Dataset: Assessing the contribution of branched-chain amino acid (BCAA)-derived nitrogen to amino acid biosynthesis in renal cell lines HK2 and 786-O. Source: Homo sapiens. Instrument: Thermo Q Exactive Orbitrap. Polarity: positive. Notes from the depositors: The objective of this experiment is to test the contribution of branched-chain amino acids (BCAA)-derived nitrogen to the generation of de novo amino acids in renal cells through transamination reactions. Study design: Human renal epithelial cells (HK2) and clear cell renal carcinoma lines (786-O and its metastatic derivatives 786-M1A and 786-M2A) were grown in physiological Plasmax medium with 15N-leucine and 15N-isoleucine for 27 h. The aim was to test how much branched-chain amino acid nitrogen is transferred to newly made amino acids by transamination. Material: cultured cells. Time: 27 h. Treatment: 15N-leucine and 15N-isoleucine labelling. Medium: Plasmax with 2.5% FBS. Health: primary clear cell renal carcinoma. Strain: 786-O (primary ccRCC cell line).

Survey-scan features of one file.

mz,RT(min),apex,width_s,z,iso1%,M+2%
496.337,1.65,2.3e6,9,1,25,-
284.169,1.65,1.9e6,8,-,-,-
217.106,1.67,3.1e7,6,1,11,-
173.080,1.67,1.3e7,8,1,9,-
432.278,1.67,8.8e6,8,1,20,-
472.273,1.67,3.8e6,8,1,23,-
257.098,1.69,1.4e7,8,1,11,-
388.252,1.69,1.2e7,8,1,16,-
252.143,1.69,6.2e6,6,1,10,-
235.117,1.69,4.5e6,8,1,10,-
428.247,1.69,3.4e6,6,-,-,-
354.247,1.69,2.7e6,9,1,20,-
190.089,1.69,2.6e6,6,-,-,-
315.173,1.69,1.9e6,30,1,27,-
212.164,1.69,1.5e6,6,-,-,-
344.226,1.71,1.7e7,6,1,16,-
343.294,1.71,1.0e7,5,1,20,-
283.174,1.71,7.5e6,6,1,12,-
327.200,1.71,2.8e6,6,-,-,-
384.221,1.71,2.8e6,6,-,-,-
446.258,1.71,1.9e6,9,-,-,-
300.200,1.73,1.8e7,6,1,12,-
176.073,1.73,1.4e7,5,1,7,-
244.165,1.73,9.3e6,7,1,12,-
314.180,1.73,5.1e6,7,1,11,10
358.206,1.73,3.7e6,8,1,14,-
402.232,1.73,2.9e6,6,1,17,-
329.217,1.73,2.8e6,5,-,-,-
315.263,1.73,1.8e6,5,-,-,-
233.094,1.73,1.7e6,5,-,-,-
372.185,1.73,1.5e6,7,-,-,-
216.170,1.73,1.4e6,5,-,-,-
239.148,1.75,1.6e7,7,1,10,-
162.058,1.75,1.2e7,6,1,6,4
195.122,1.75,1.2e7,6,1,8,-
256.174,1.75,6.8e6,7,1,12,-
270.154,1.75,3.7e6,5,-,-,-
253.127,1.75,3.5e6,5,-,-,-
230.149,1.75,2.6e6,6,-,-,-
219.079,1.75,2.3e6,5,-,-,-
287.232,1.75,2.3e6,5,-,-,-
170.117,1.75,2.1e6,5,-,-,-
328.159,1.75,1.6e6,8,-,-,-
266.146,1.75,1.4e6,6,-,-,-
185.096,1.77,3.3e7,6,1,10,-
110.064,1.77,2.1e7,8,1,7,-
123.096,1.77,5.8e6,6,1,10,-
209.101,1.77,2.5e6,5,-,-,-
213.072,1.77,2.1e6,5,-,-,-
210.079,1.80,2.1e6,8,-,-,-
369.350,1.82,6.8e6,17,1,29,5
246.169,1.82,4.5e6,9,1,12,-
148.042,1.82,1.6e6,8,-,-,-
220.117,1.86,7.7e7,8,1,10,1
196.063,1.86,3.7e7,9,1,7,4
242.099,1.86,1.6e7,9,1,10,-
104.070,1.86,1.0e7,23,-,-,-
190.107,1.86,8.5e6,18,1,9,-
218.045,1.86,5.5e6,9,1,6,5
299.126,1.86,2.5e6,8,1,12,-
202.107,1.86,1.4e6,10,1,10,-
212.094,1.88,4.4e7,22,1,7,4
171.112,1.88,1.3e7,22,1,8,-
194.084,1.88,7.8e6,22,1,8,5
141.113,1.88,1.9e6,33,-,-,-
216.066,1.88,1.6e6,19,-,-,-
232.153,1.90,1.2e7,9,1,11,-
234.076,1.90,9.5e6,21,1,7,5
246.180,1.90,4.3e6,9,1,10,-
111.066,1.90,1.9e6,42,-,-,-
268.993,2.03,3.1e6,26,-,-,-
114.091,2.10,4.1e6,39,1,8,-
137.008,2.14,2.5e6,19,1,5,-
231.017,2.16,1.1e7,14,1,6,14
252.999,2.16,7.4e6,15,1,5,13
221.027,2.18,3.5e6,13,1,7,9
233.914,2.58,2.0e6,21,-,-,-
235.912,2.58,1.8e6,19,-,-,-
343.294,2.60,2.3e6,6,1,19,-
162.058,2.62,1.2e7,6,1,7,5
239.138,2.62,1.1e7,6,1,13,-
124.086,2.62,5.1e6,7,1,6,4
261.120,2.62,3.3e6,7,1,10,-
358.205,2.62,2.1e6,9,-,-,-
206.138,2.62,1.6e6,6,-,-,-
294.153,2.62,1.5e6,6,-,-,-
185.096,2.64,4.8e7,6,1,10,-
231.017,2.64,3.4e7,5,1,6,12
110.064,2.64,3.1e7,6,1,8,-
326.377,2.64,1.6e7,6,1,23,3
252.999,2.64,1.1e7,6,1,6,12
123.096,2.64,8.7e6,5,1,8,4
413.100,2.64,8.4e6,4,1,11,-
137.008,2.64,6.3e6,5,1,5,9
210.079,2.64,5.4e6,6,1,8,-
148.042,2.64,4.7e6,6,1,7,-
221.027,2.64,4.5e6,7,1,7,8
608.156,2.64,3.9e6,4,-,-,-
391.118,2.64,3.8e6,5,1,18,-
101.071,2.64,3.7e6,7,1,5,-
123.055,2.64,3.7e6,6,-,-,-
270.153,2.64,3.2e6,5,-,-,-
253.127,2.64,3.2e6,5,-,-,-
314.179,2.64,3.1e6,5,-,-,-
219.079,2.64,3.0e6,5,-,-,-
176.091,2.64,2.7e6,5,-,-,-
170.117,2.64,2.6e6,5,-,-,-
139.050,2.64,2.4e6,4,-,-,-
287.232,2.64,2.4e6,5,-,-,-
171.014,2.64,2.4e6,5,-,-,-
303.154,2.64,2.3e6,6,1,16,-
205.063,2.64,2.3e6,5,-,-,-
448.054,2.64,2.2e6,5,1,22,-
355.062,2.64,2.0e6,5,-,-,-
158.153,2.64,2.0e6,5,1,9,-
298.095,2.64,1.9e6,6,-,-,-
184.090,2.64,1.9e6,6,-,-,-
232.060,2.64,1.4e6,6,-,-,-
105.036,2.64,1.4e6,5,-,-,-
196.063,2.66,1.6e8,6,1,7,4
218.045,2.66,3.0e7,6,1,5,4
209.101,2.66,4.4e6,5,1,7,-
259.071,2.66,3.9e6,6,1,9,-
121.039,2.66,3.2e6,6,-,-,-
332.329,2.66,3.1e6,14,1,25,-
234.019,2.66,2.5e6,5,-,-,-
213.089,2.66,2.4e6,6,-,-,-
277.138,2.66,2.1e6,7,1,13,-
271.073,2.66,1.7e6,6,1,12,-
342.371,2.66,1.7e6,11,1,23,-
328.996,2.66,1.7e6,5,1,10,26
259.128,2.66,1.6e6,7,-,-,-
246.169,2.68,1.6e7,7,1,13,-
118.086,2.68,7.5e6,9,1,5,-
242.283,2.68,5.1e6,14,1,18,-
299.126,2.68,4.5e6,7,1,11,-
83.060,2.68,2.4e6,180,-,-,-
104.070,2.70,4.6e6,14,-,-,-
234.076,2.72,2.4e6,41,-,-,-
176.091,2.74,8.1e6,8,1,8,-
158.081,2.74,3.1e6,13,1,8,-
261.143,2.76,1.7e6,10,1,9,-
302.125,2.81,2.6e6,12,1,12,5
150.112,2.83,2.6e6,21,1,7,-
304.298,2.85,8.8e6,22,1,22,-
164.091,2.85,3.4e6,10,1,7,-
220.117,2.89,1.3e8,17,1,10,1
242.099,2.89,2.6e7,17,1,10,1
202.107,2.89,2.5e6,17,1,10,-
232.153,2.92,5.2e7,12,1,12,1
245.112,2.92,5.0e6,10,1,11,-
208.117,2.94,1.2e7,12,1,9,1
102.091,2.96,4.7e6,9,1,5,-
254.159,3.05,2.7e6,16,1,12,-
246.180,3.09,7.3e6,17,1,12,1
144.065,3.09,4.7e6,15,1,7,-
162.075,3.09,2.8e6,17,1,8,-
268.103,3.15,1.8e6,13,1,10,-
104.070,3.28,4.5e6,30,-,-,-
171.112,3.30,5.2e6,62,-,-,-
115.069,3.34,2.0e6,5,-,-,-
124.086,3.39,1.9e6,5,-,-,-
218.138,3.41,2.6e7,14,1,11,1
136.048,3.41,5.2e6,10,1,4,-
114.066,3.43,1.3e8,13,1,0,-
115.069,3.43,5.8e6,12,1,2,-
115.063,3.43,1.5e6,13,-,-,-
227.124,3.45,8.1e6,10,1,8,-
241.154,3.47,1.5e6,204,-,-,-
214.073,3.52,6.3e6,14,1,7,4
104.070,3.52,4.0e6,5,-,-,-
236.055,3.52,2.0e6,18,-,-,-
84.044,3.54,1.4e6,23,-,-,-
210.133,3.56,3.1e8,16,1,9,1
106.086,3.56,1.8e6,14,-,-,-
288.110,3.58,1.8e6,17,1,9,-
189.073,3.60,2.2e6,13,1,7,-
210.143,3.60,1.9e6,14,-,-,-
124.086,3.60,1.9e6,6,-,-,-
132.065,3.60,1.6e6,16,1,4,-
150.075,3.60,1.5e6,17,1,4,-
114.091,3.65,2.0e6,26,-,-,-
166.086,3.67,4.6e7,13,1,10,-
265.138,3.67,3.1e7,16,1,10,1
120.080,3.67,1.9e7,13,1,9,-
287.120,3.67,5.7e6,14,1,12,1
104.070,3.67,4.6e6,9,-,-,-
232.165,3.67,1.5e6,22,-,-,-
146.081,3.78,1.5e6,6,-,-,-
293.133,3.80,1.9e6,21,1,12,-
130.049,3.84,1.7e6,12,1,6,-
104.070,3.86,4.8e6,20,-,-,-
194.102,3.93,1.6e6,14,1,9,-
112.050,4.01,1.6e6,14,1,6,-
124.086,4.04,2.0e6,28,-,-,-
83.060,4.08,1.9e6,20,-,-,-
146.081,4.10,3.8e6,14,1,7,-
164.091,4.14,5.7e6,15,1,6,-
104.070,4.14,5.0e6,6,-,-,-
87.093,4.16,3.2e6,8,-,-,-
134.102,4.16,2.4e6,16,1,4,-
303.115,4.16,2.2e6,14,1,12,-
86.096,4.16,2.1e6,18,1,8,-
133.098,4.18,3.3e7,16,1,0,-
343.152,4.18,2.3e6,13,-,-,-
234.040,4.18,2.1e6,20,-,-,-
344.148,4.20,3.7e6,13,1,13,4
212.058,4.22,2.1e7,21,1,6,5
315.121,4.22,1.6e6,19,1,14,-
234.076,4.24,5.1e6,44,1,8,-
204.122,4.29,1.3e8,19,1,10,1
104.070,4.29,5.1e6,11,-,-,-
162.075,4.29,5.0e6,16,1,8,2
83.060,4.31,2.1e6,13,-,-,-
147.112,4.37,5.4e6,18,-,-,-
127.072,4.41,2.3e7,8,1,4,-
118.081,4.41,1.9e6,18,-,-,-
118.086,4.45,2.8e8,10,1,6,-
104.070,4.45,4.6e6,11,-,-,-
124.086,4.45,2.0e6,29,-,-,-
86.096,4.48,2.6e6,8,-,-,-
87.093,4.50,2.8e6,14,-,-,-
83.060,4.50,2.3e6,10,-,-,-
132.101,4.54,2.2e7,38,1,7,-
86.096,4.54,2.6e6,10,1,8,-
87.093,4.56,3.1e6,10,1,7,-
83.060,4.58,2.1e6,10,-,-,-
120.065,4.58,1.5e6,25,1,7,-
124.086,4.60,2.0e6,8,-,-,-
157.096,4.60,1.5e6,20,-,-,-
248.148,4.69,5.2e6,22,1,13,1
124.086,4.69,2.1e6,14,-,-,-
164.091,4.71,1.3e7,24,1,6,-
150.058,4.79,1.1e7,18,1,5,5
104.070,4.79,5.2e6,26,-,-,-
139.050,4.79,3.3e6,29,-,-,-
111.066,4.79,1.8e6,132,-,-,-
407.123,4.81,5.2e6,28,1,17,2
133.031,4.81,2.8e6,15,1,5,6
403.130,4.84,5.6e7,28,1,16,63
83.060,4.84,2.3e6,33,-,-,-
155.053,4.84,1.6e6,14,-,-,-
223.128,4.90,8.4e6,19,1,9,-
194.102,5.03,1.5e6,18,1,11,-
205.096,5.11,3.7e7,19,1,12,-
188.070,5.11,2.5e7,19,1,12,-
104.070,5.11,5.7e6,10,-,-,-
159.091,5.11,1.7e6,22,-,-,-
144.982,5.22,8.5e6,82,-,-,-
104.070,5.22,6.2e6,14,1,5,-
114.091,5.22,2.2e6,56,-,-,-
83.060,5.30,2.0e6,19,-,-,-
129.102,5.34,4.4e7,23,1,6,-
112.099,5.34,1.5e6,23,1,8,-
130.105,5.37,3.0e6,17,1,4,-
143.162,5.37,1.5e6,4,1,5,-
142.158,5.39,1.5e7,20,1,9,1
130.105,5.49,1.7e6,5,-,-,-
114.091,5.54,1.9e6,5,-,-,-
178.107,5.58,3.0e6,36,-,-,-
128.143,5.64,1.7e6,17,1,10,-
148.096,5.71,1.7e6,22,1,6,-
166.107,5.73,8.5e7,19,1,7,1
80.131,5.73,6.7e6,8,-,-,-
104.070,5.73,4.8e6,8,-,-,-
124.087,5.73,2.3e6,17,-,-,-
171.112,5.77,7.3e6,130,-,-,-
118.086,5.79,3.1e7,22,1,6,-
116.070,5.79,1.6e6,5,-,-,-
130.159,5.81,1.5e6,8,-,-,-
125.130,5.83,2.2e6,15,-,-,-
104.070,5.86,5.1e6,9,-,-,-
119.083,5.86,2.5e6,23,1,6,-
126.136,5.88,7.9e7,20,1,6,1
80.131,5.88,9.8e6,14,1,5,-
171.112,5.88,7.7e6,51,-,-,-
364.267,5.88,1.5e6,15,1,19,-
167.162,5.90,1.4e6,19,1,10,-
194.084,5.92,7.8e6,72,1,9,-
212.094,5.94,4.0e7,92,1,8,5
124.087,5.94,2.2e6,9,-,-,-
130.159,5.96,2.3e6,16,-,-,-
170.047,5.98,1.7e6,34,1,5,-
170.092,6.00,5.2e6,20,1,8,-
117.073,6.02,8.2e6,4,-,-,-
116.077,6.21,1.4e6,22,-,-,-
117.073,6.25,3.6e7,5,1,3,-
116.074,6.25,5.1e6,22,1,15,18
116.065,6.25,2.3e6,22,-,-,-
116.083,6.27,3.6e6,24,-,-,-
116.066,6.29,4.7e6,16,-,-,-
116.057,6.29,4.0e6,9,1,14,-
194.047,6.29,1.5e6,24,-,-,-
117.073,6.31,4.0e7,11,1,8,1
231.133,6.31,1.7e6,20,-,-,-
116.070,6.34,7.1e8,22,1,0,1
117.067,6.34,7.8e7,26,1,6,-
327.157,6.34,5.7e6,24,1,13,-
157.097,6.34,3.6e6,27,-,-,-
124.086,6.34,2.4e6,31,-,-,-
354.201,6.34,1.4e6,29,-,-,-
117.073,6.36,4.0e7,5,1,8,1
83.060,6.36,2.7e6,68,-,-,-
138.052,6.36,1.4e6,24,-,-,-
116.066,6.42,4.6e6,14,-,-,-
117.073,6.44,3.2e7,11,-,-,-
116.058,6.44,2.3e6,12,1,13,-
84.044,6.44,1.4e6,72,-,-,-
116.067,6.46,3.3e6,10,-,-,-
116.076,6.48,2.9e6,22,-,-,-
118.122,6.50,2.0e6,16,-,-,-
113.107,6.54,2.0e7,20,-,-,-
124.086,6.61,1.9e6,5,-,-,-
117.073,6.71,3.8e6,9,-,-,-
124.087,6.73,2.0e6,22,-,-,-
104.070,6.86,4.5e6,10,-,-,-
122.081,6.88,7.6e7,8,-,-,-
340.046,6.88,2.4e6,28,-,-,-
501.052,6.88,2.3e6,28,-,-,-
336.052,6.88,1.7e6,27,-,-,-
711.067,6.90,1.4e7,29,1,8,-
499.055,6.90,3.0e6,29,-,-,-
338.049,6.90,2.9e6,29,-,-,-
446.052,6.90,2.7e6,28,-,-,-
448.049,6.90,1.8e6,29,-,-,-
713.064,6.92,1.7e7,28,1,7,79
717.058,6.92,7.8e6,29,1,7,41
709.070,6.92,6.9e6,30,1,9,-
444.055,6.92,2.4e6,27,-,-,-
497.058,6.92,2.3e6,28,1,7,-
707.073,6.92,1.7e6,30,-,-,-
162.112,7.05,7.5e8,9,-,-,-
122.081,7.05,1.9e8,15,1,0,-
104.070,7.05,1.3e7,10,-,-,-
123.084,7.05,8.5e6,15,-,-,-
170.092,7.07,2.0e6,13,-,-,-
333.167,7.09,4.6e6,9,1,13,7
117.067,7.11,2.4e6,5,-,-,-
162.117,7.13,4.8e6,18,-,-,-
162.055,7.13,2.8e6,13,-,-,-
124.087,7.13,1.8e6,21,-,-,-
162.131,7.15,4.3e6,13,-,-,-
165.054,7.15,2.3e6,19,-,-,-
162.122,7.15,1.9e6,29,-,-,-
162.166,7.15,1.9e6,9,-,-,-
182.080,7.20,1.5e7,21,1,8,-
104.070,7.20,8.2e6,5,-,-,-
163.109,7.20,5.0e6,25,1,9,-
136.075,7.20,2.8e6,30,1,10,-
83.060,7.20,2.8e6,37,-,-,-
100.112,7.20,1.7e6,41,-,-,-
162.112,7.22,1.3e9,18,1,7,-
102.091,7.22,1.9e6,18,1,6,-
162.091,7.26,5.5e6,15,1,7,-
104.070,7.28,6.8e6,16,-,-,-
162.057,7.28,2.4e6,13,-,-,-
162.101,7.28,1.9e6,21,-,-,-
164.118,7.28,1.8e6,21,-,-,-
162.134,7.30,4.4e6,18,1,8,-
162.124,7.32,1.8e6,16,-,-,-
162.097,7.32,1.8e6,21,-,-,-
162.120,7.34,6.3e6,9,-,-,-
162.169,7.34,1.9e6,15,-,-,-
144.982,7.37,2.7e6,13,-,-,-
116.070,7.43,2.4e7,17,-,-,-
117.067,7.43,2.5e6,15,-,-,-
83.060,7.47,2.1e6,6,-,-,-
146.117,7.47,2.1e6,18,-,-,-
104.070,7.60,9.3e6,8,-,-,-
111.066,7.60,1.6e6,36,-,-,-
124.087,7.71,2.0e6,325,-,-,-
198.159,7.73,1.2e7,47,1,11,-
104.070,7.75,1.2e7,5,-,-,-
198.088,7.75,4.6e6,24,-,-,-
205.068,7.79,4.2e6,23,1,7,-
104.070,7.88,1.2e7,6,-,-,-
100.112,7.88,1.6e6,13,-,-,-
248.196,8.02,3.6e6,26,1,13,-
239.138,8.11,4.5e6,141,-,-,-
284.133,8.24,2.4e6,25,1,10,-
116.070,8.35,1.6e7,5,1,6,-
117.067,8.35,1.6e6,5,-,-,-
100.112,8.35,1.4e6,19,-,-,-
118.086,8.35,1.4e6,5,-,-,-
180.086,8.39,4.1e6,22,1,7,-
83.060,8.39,1.9e6,42,-,-,-
114.091,8.41,2.2e6,221,-,-,-
104.070,8.45,7.8e6,10,-,-,-
216.206,8.45,1.7e6,36,1,14,-
100.112,8.58,1.6e6,27,-,-,-
104.070,8.62,8.3e6,10,-,-,-
104.070,8.79,9.8e6,8,-,-,-
111.066,8.79,2.3e6,77,-,-,-
120.065,8.86,2.7e7,19,1,5,1
234.076,8.86,1.9e7,34,1,7,4
102.055,8.86,3.9e6,19,1,4,-
216.066,8.86,2.0e6,34,1,9,-
250.050,8.88,1.5e6,31,1,8,8
194.084,8.92,8.6e6,42,-,-,-
104.070,8.94,1.1e7,8,-,-,-
